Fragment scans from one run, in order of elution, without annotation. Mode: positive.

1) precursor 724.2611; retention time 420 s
strong (>30%): 683.229 685.228
medium (5-30%): 359.040 415.108 667.200 669.203 684.235 686.228
weak (<5%): 433.113 668.196

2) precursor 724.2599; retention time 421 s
strong (>30%): 683.228 685.229
medium (5-30%): 333.034 359.049 415.110 667.201 668.207 669.200 684.236 686.226

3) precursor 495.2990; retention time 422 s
strong (>30%): 495.298
medium (5-30%): 161.076 274.152 283.121 492.969
weak (<5%): 260.161 451.275 455.307 493.379

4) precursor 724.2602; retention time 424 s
strong (>30%): 683.232 685.229
medium (5-30%): 415.109 433.115 667.204 669.188 684.232 686.232
weak (<5%): 399.078 627.171

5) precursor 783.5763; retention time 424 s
strong (>30%): 393.295 413.265
medium (5-30%): 301.147 319.155 391.280 392.277 394.302 414.268 415.266
weak (<5%): 426.981

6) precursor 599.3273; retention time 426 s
strong (>30%): 599.325
medium (5-30%): 260.164 286.176
weak (<5%): 205.076 213.151 218.112 233.132 258.156 261.173 287.190

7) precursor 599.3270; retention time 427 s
strong (>30%): 599.328
weak (<5%): 205.010 259.165 260.164 262.160 335.332 362.923 363.385 441.005 515.687

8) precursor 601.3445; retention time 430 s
strong (>30%): 599.326 601.342
weak (<5%): 236.052 260.172 288.197 343.269 360.402 463.533 581.482 587.137

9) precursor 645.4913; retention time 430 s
strong (>30%): 601.341 602.345
medium (5-30%): 603.346 645.484
weak (<5%): 260.163 284.267 311.290 313.386 602.698 611.914

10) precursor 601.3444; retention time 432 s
strong (>30%): 601.340
medium (5-30%): 599.320
weak (<5%): 226.954 228.146 272.200 321.310 342.725 395.173 430.372 566.878

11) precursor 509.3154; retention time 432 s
strong (>30%): 509.316
medium (5-30%): 134.094 186.059 243.941 256.054 270.187 506.335 506.476 507.351
weak (<5%): 371.159

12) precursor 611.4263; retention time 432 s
strong (>30%): 283.260
medium (5-30%): 90.973 122.093 255.234 284.265 292.191 311.303 355.059 517.249 611.419

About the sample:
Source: Pseudomonas aeruginosa
Instrument: microTOF LC
This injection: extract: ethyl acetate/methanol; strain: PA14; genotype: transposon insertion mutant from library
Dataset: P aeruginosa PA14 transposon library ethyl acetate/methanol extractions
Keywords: proteomics
MassIVE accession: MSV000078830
